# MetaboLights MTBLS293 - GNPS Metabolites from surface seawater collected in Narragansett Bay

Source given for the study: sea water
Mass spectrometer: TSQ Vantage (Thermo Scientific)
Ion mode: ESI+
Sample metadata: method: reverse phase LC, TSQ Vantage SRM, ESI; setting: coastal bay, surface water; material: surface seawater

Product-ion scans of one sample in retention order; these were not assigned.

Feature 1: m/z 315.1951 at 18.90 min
mz,intensity
299.1714,999
281.0575,362
271.3344,114
263.2974,92
253.2078,73
247.0230,40
245.1490,45
229.1897,60
227.1344,46
225.2018,57
210.9755,42
203.0476,28
197.1154,28
161.1292,41

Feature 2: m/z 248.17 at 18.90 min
mz,intensity
230.1466,999
229.1039,184
212.1122,919
211.0459,231
202.0595,364
201.1353,229
188.1032,219
187.1356,149
185.0328,134
170.1159,144
146.0139,452
144.9620,371
144.0136,101
132.1143,125

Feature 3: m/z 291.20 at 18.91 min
mz,intensity
273.1457,999
259.2965,51
255.1250,196
237.1472,73
233.0691,115
215.2165,54
213.2505,65
205.0051,57
197.0820,157
189.0722,48
179.0937,75
150.9721,49
149.1422,54
108.9563,52

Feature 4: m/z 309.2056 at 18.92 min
mz,intensity
293.1350,84
292.1537,999
291.2194,787
264.2903,26
236.0998,21
179.1358,20

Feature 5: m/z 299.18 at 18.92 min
mz,intensity
281.1282,999
263.1905,414
257.0249,78
253.1802,156
243.1551,69
239.1504,225
229.0773,75
225.0808,74
211.0567,82
198.9740,72
196.9574,87
185.1731,79
171.1537,81
169.1191,81

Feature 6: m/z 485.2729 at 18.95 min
mz,intensity
467.2379,999
466.1417,104
457.4439,82
453.2539,106
450.0407,74
449.2686,299
447.3201,82
439.1395,242
438.3008,68
418.1531,73
393.2083,168
387.0962,62
257.1843,102
170.1476,60

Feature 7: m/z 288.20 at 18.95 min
mz,intensity
271.2622,52
270.1782,747
258.1644,104
255.9861,67
247.1483,999
246.2528,75
245.2434,64
244.1691,51
243.0048,68
234.1340,59
232.2743,107
229.1045,345
211.2353,173
200.2294,50

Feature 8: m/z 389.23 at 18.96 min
mz,intensity
371.1407,999
361.3248,32
357.1901,143
351.0164,38
339.4198,32
319.1609,226
291.2902,26
287.0457,89
273.0214,81
269.2833,71
201.2033,50
193.1023,39
183.1332,44
148.9688,26

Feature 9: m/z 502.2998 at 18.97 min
mz,intensity
491.9939,55
484.9945,176
484.3761,369
467.1145,999
439.1808,51
393.2243,360
375.2198,316
357.1270,87
323.1719,499
321.1225,96
305.2800,70
251.2217,55
249.1838,54
231.0869,261

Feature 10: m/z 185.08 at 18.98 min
mz,intensity
175.8401,60
172.7901,140
170.1078,39
167.0384,326
157.0127,639
143.9483,205
143.0336,999
141.0423,56
139.1154,48
131.0336,49
128.9606,565
124.8439,26
119.0532,49
116.9722,346

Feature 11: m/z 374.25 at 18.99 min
mz,intensity
357.2472,220
356.1526,646
355.0931,194
339.1719,137
333.1508,133
329.0529,282
328.3914,112
323.1684,125
315.0648,113
311.1348,999
282.1195,151
281.2419,248
263.1235,98
258.0449,117

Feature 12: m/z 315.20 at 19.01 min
mz,intensity
297.1793,999
279.1595,278
261.2108,91
259.0930,126
255.1369,112
251.2886,90
249.2260,97
240.9738,148
207.1209,138
201.0600,144
187.1100,98
185.1030,237
167.0310,136
119.0165,119

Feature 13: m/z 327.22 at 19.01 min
mz,intensity
318.7304,37
318.1147,28
310.1125,23
309.1234,999
291.1268,415
284.9878,20
281.2857,81
269.0219,47
251.2018,91

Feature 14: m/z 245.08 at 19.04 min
mz,intensity
227.1310,999
223.9733,154
216.9776,232
209.1030,320
203.0746,127
199.1612,278
189.0648,249
187.0517,350
185.2030,150
176.9473,309
173.1104,115
171.1222,150
169.0537,82
130.9662,122

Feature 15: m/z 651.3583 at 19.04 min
mz,intensity
633.5311,249
615.3786,211
605.3574,203
600.9561,389
595.4151,161
593.3347,999
558.7739,306
531.3226,179
501.0174,350
457.2414,252
397.2780,219
387.0945,407
379.1546,205
289.1642,296

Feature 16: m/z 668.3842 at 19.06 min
mz,intensity
651.0704,93
650.4923,222
633.0527,205
591.2725,51
551.5461,63
488.9226,604
488.3255,70
471.1297,255
327.1849,999
309.3542,350
308.8262,146
262.8138,44
235.1571,376
217.1292,112

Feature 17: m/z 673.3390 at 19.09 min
mz,intensity
512.3171,110
511.2687,999

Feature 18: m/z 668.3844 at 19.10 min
mz,intensity
668.3835,102
652.1559,123
651.4220,322
650.6409,216
650.0607,167
634.2266,141
521.2908,120
489.8136,249
471.3636,157
447.1436,514
328.1404,999
327.0091,402
310.2339,297
309.3406,108

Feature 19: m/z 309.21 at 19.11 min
mz,intensity
292.1566,109
291.1818,999
263.1696,31
235.1621,24

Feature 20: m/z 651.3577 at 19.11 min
mz,intensity
635.1261,336
634.5026,999
632.6158,136
620.4341,215
605.8885,193
599.4798,153
540.7493,600
442.3298,146
430.1200,511
417.1424,191
374.2600,476
354.0758,163
325.1361,270
307.0950,135

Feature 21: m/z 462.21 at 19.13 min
mz,intensity
445.3786,482
443.2518,967
438.7497,713
427.1869,999
416.2582,731
413.1203,457
410.9653,476
389.4429,547
371.9937,724
362.9201,731
350.7569,429
350.1515,421
300.2078,498
209.9698,410

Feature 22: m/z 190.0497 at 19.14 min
mz,intensity
173.0473,141
167.9034,53
163.1668,48
149.8893,999
148.9766,129
145.0882,45

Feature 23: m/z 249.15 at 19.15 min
mz,intensity
231.0734,999
220.9335,77
213.0630,582
207.0478,79
205.0590,377
203.0943,201
195.0480,178
193.1531,87
187.0722,155
184.9949,158
171.1238,72
169.0896,60
167.0835,50
161.1429,72

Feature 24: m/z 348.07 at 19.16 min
mz,intensity
330.1002,503
329.1294,867
323.9601,113
315.1585,188
306.9520,999
303.0840,123
292.2438,105
275.2577,110
241.9668,106
237.2438,524
203.9794,134
203.1277,363
193.1869,110
149.0423,136

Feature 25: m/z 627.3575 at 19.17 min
mz,intensity
609.0917,633
599.0320,486
595.3546,185
591.3230,337
583.1747,193
567.0370,225
555.3085,567
516.0289,217
459.2759,144
457.4547,164
405.0018,999
303.2041,327
285.2508,162
243.2200,574

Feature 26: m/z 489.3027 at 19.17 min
mz,intensity
471.2303,999
470.3083,229
468.2250,625
462.2857,213
456.8625,208
453.1830,203
448.2957,197
442.9938,455
431.1794,190
412.2158,329
378.2264,254
374.9468,298
267.0168,247
242.1986,321

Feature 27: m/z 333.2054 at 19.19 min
mz,intensity
315.1331,999
297.1512,554
279.1459,290
269.1699,73
261.1976,129
252.2341,570
225.0562,82
223.1103,71
205.1366,72
200.9966,120
187.0201,78
183.1125,104
169.0336,80
147.0895,96

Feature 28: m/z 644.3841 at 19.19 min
mz,intensity
627.2703,78
626.5504,999
609.2448,150
598.9591,71
509.0321,78
465.0602,662
464.0419,75
447.3234,370
446.7368,76
422.3117,137
368.2458,126
367.0758,107
303.2503,213
285.2550,659

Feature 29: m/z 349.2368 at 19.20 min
mz,intensity
331.1566,999
317.1434,208
313.1859,324
299.1120,222
281.2181,159
275.2678,52
263.2208,64
257.0892,409
239.1123,253
229.2456,60
215.1804,49
187.0241,73
183.0415,73
173.1159,45

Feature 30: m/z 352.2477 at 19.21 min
mz,intensity
335.2539,122
334.2302,38
317.1126,999
307.0341,33
299.2091,266
281.2123,135
263.1405,92
253.2152,23
245.1989,60
233.2186,30
227.0855,43
215.1012,24
209.2162,29
187.0112,21

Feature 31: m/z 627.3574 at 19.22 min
mz,intensity
599.9103,357
586.7840,361
573.9985,418
568.9077,352
568.0618,626
567.3219,416
542.1698,523
509.4334,599
489.1756,377
453.5203,466
442.7396,860
388.1664,542
302.0550,320
243.0670,999

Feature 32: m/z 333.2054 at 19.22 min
mz,intensity
316.1784,999
298.2205,371
289.0330,94
280.1642,158
262.1705,43
258.1729,56
253.2783,91
248.2189,43
242.1674,51
226.1274,70
195.9562,46
184.1044,52
147.0689,129
109.0844,53

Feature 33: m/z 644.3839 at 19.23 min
mz,intensity
627.2429,507
626.4567,565
615.4545,370
610.2230,999
608.8090,175
595.0381,259
589.0339,277
485.4619,231
466.9264,561
431.1657,286
423.8218,163
416.9917,231
326.9349,415
304.3242,601

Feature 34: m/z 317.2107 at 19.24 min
mz,intensity
299.1293,999
281.1686,300
263.1834,175
245.2458,83
239.2915,34
229.2576,32
225.1930,41
215.0735,68
205.2014,42
203.1282,37
197.1511,35
189.1370,33
187.1059,35
143.0636,35

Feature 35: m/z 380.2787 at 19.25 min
mz,intensity
363.1049,145
362.2062,598
335.2552,108
317.1234,717
299.1309,999
288.1802,123
281.1541,258
263.2896,112
213.2006,127
209.2112,95
205.2311,130
189.2208,116
185.0476,108
178.8849,104

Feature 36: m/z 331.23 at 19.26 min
mz,intensity
313.1259,999
299.1994,483
295.2196,153
281.1469,351
271.1336,58
263.1794,178
257.1991,68
253.1689,52
239.0512,48
233.2292,48
207.0053,52
197.0677,54
187.1184,212
185.1037,55

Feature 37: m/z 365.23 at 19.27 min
mz,intensity
347.1171,999
333.1645,599
329.2107,166
319.0872,57
315.2232,709
297.2116,187
293.1035,139
273.2414,74
253.0775,127
243.0717,125
241.2946,68
225.1574,45
191.1053,54
113.0886,88

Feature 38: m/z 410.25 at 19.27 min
mz,intensity
401.2556,358
393.1060,321
392.4041,362
391.7320,180
375.1204,649
374.1892,963
373.3203,204
366.0156,252
365.0732,500
347.2057,612
315.0388,999
300.0920,317
297.3048,388
155.1426,179

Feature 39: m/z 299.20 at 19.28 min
mz,intensity
284.1410,360
281.1143,999
271.1285,583
263.1364,362
257.1563,109
253.1769,204
243.0109,98
239.1702,257
229.1355,119
227.0713,69
199.1759,119
197.0697,166
185.1324,83
171.0800,81

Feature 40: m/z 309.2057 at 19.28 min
mz,intensity
292.2299,999
291.2346,423

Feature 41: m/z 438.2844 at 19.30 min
mz,intensity
420.3621,40
403.3300,42
393.0817,317
375.0993,999
361.0842,250
357.2442,40
343.1216,559
329.0618,183
325.2849,54
311.0662,423
293.1763,40
183.1112,99
165.0087,99
151.0247,84

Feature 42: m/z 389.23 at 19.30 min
mz,intensity
372.1606,124
371.1262,999
357.2734,207
353.0265,222
329.1868,125
325.2217,84
319.1856,98
313.2162,100
306.7105,135
291.2621,94
272.9560,96
239.1335,155
227.1371,100
153.1082,78

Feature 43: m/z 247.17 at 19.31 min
mz,intensity
229.1165,999
211.0434,430
205.0717,92
201.0698,388
187.1544,248
183.1454,81
169.0941,116
159.1012,85
147.0556,62
144.9606,355
143.0466,47
133.0726,115
130.9760,101
119.0864,49

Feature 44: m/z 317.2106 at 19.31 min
mz,intensity
301.2042,49
300.1300,999
290.2299,35
282.1105,242
264.1512,109
254.1746,60
240.2821,32
237.9815,38
230.2176,27
215.1528,24
203.0593,39
188.2308,29
186.8522,49
186.1097,42

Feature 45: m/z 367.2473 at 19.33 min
mz,intensity
349.0360,999
337.1586,25
335.1374,55
331.1527,417
326.1371,40
317.1793,119
313.1064,121
299.1060,114
291.2401,40
281.0686,109
271.2599,25
253.3207,39
233.0234,27
174.9275,30

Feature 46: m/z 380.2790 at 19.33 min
mz,intensity
363.2719,999
349.1208,142
345.1106,212
336.8903,115
335.2540,203
331.0470,116
323.2314,207
318.1782,706
300.1788,844
293.2257,147
282.3091,237
264.2835,114
233.1534,161
216.2062,112

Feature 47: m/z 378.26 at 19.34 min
mz,intensity
369.4392,69
361.1347,999
360.1681,329
337.1550,60
333.0656,292
316.9772,866
315.2268,153
303.0056,69
301.2214,62
299.1921,425
297.1758,80
281.1343,210
216.2002,63
145.0838,79

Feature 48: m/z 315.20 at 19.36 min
mz,intensity
297.1570,999
279.1941,201
269.2016,122
258.8687,75
251.1324,196
249.1194,122
241.0314,222
237.1414,71
206.9893,75
201.0536,170
185.1804,187
167.0428,113
161.1336,112
119.0157,85

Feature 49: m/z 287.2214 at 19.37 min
mz,intensity
269.0104,999
251.1136,340
172.9653,22
158.9494,238
140.9733,102
139.0714,22

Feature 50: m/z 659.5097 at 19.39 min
mz,intensity
641.9589,53
641.2448,999
631.0505,53
623.4532,150
581.7284,92
571.5725,78
535.6585,82
531.1857,66
467.1109,110
433.3047,37
429.0876,44
373.2838,85
355.3255,44
299.3683,35

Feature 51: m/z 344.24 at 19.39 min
mz,intensity
327.8348,46
327.0612,408
326.1562,502
325.2550,129
308.2250,122
299.1426,503
298.3041,175
295.2161,82
281.0627,999
271.1212,88
265.2986,50
262.1597,46
240.2311,65
219.8054,72

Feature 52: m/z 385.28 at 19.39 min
mz,intensity
367.2480,999
361.9805,166
355.2782,201
353.2220,173
350.0199,231
349.1701,405
347.0323,233
343.0574,171
339.1410,220
332.1366,164
314.3258,213
300.1132,175
207.1308,190
163.0228,157

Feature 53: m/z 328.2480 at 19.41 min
mz,intensity
311.3496,29
310.2678,999
292.9528,49
292.1579,316
286.3290,44
269.2261,27
268.2167,475
251.0705,200
250.1679,142
233.1635,530
215.1624,97
156.0392,215
154.9536,39
114.1164,157

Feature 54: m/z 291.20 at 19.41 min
mz,intensity
273.0660,999
263.1628,123
255.0898,267
249.2235,175
245.0884,143
237.2169,54
233.1634,80
227.1676,69
217.1510,57
209.1596,73
197.0243,60
189.0022,57
151.0609,62
149.0426,151

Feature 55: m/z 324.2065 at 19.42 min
mz,intensity
309.2382,202
308.2795,637
291.2072,736
290.1608,594
285.0664,191
273.2507,238
270.1978,999
269.1759,659
262.8986,145
258.0598,146
227.8946,142
197.0478,279
185.1926,140
179.0599,326

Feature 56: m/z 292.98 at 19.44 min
mz,intensity
283.1984,86
275.1479,555
274.0939,191
265.1809,46
257.2459,45
250.9974,999
246.9688,88
237.0850,76
233.1250,59
219.1304,415
215.1116,60
165.0214,56
163.1103,45
109.0530,55

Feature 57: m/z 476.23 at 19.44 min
mz,intensity
459.2671,983
458.0677,811
457.5193,999
449.2345,634
443.3473,664
441.3351,829
405.2309,565
376.3861,588
345.7452,684
339.3821,766
317.1526,641
288.3557,642
225.0508,647
199.0809,668

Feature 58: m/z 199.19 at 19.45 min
mz,intensity
184.1069,92
180.9651,806
178.1446,239
171.1321,274
167.1495,114
163.1184,191
157.9425,999
157.0463,463
142.9511,112
129.0102,128
117.0232,139
111.0254,106
96.9602,127
69.9040,95

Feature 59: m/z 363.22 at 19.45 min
mz,intensity
345.2147,999
331.1472,232
330.2930,86
327.2167,174
317.1402,132
313.2130,140
305.1028,96
303.1095,127
291.2595,118
289.2093,184
277.1690,83
249.2034,136
243.2121,112
147.1362,85

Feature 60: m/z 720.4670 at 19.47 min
mz,intensity
703.1753,333
702.2030,872
691.5928,608
688.4224,897
670.2303,289
662.0029,418
635.0069,343
605.8275,548
524.9373,620
515.0312,335
507.0445,482
498.3534,490
341.0721,502
258.7339,999
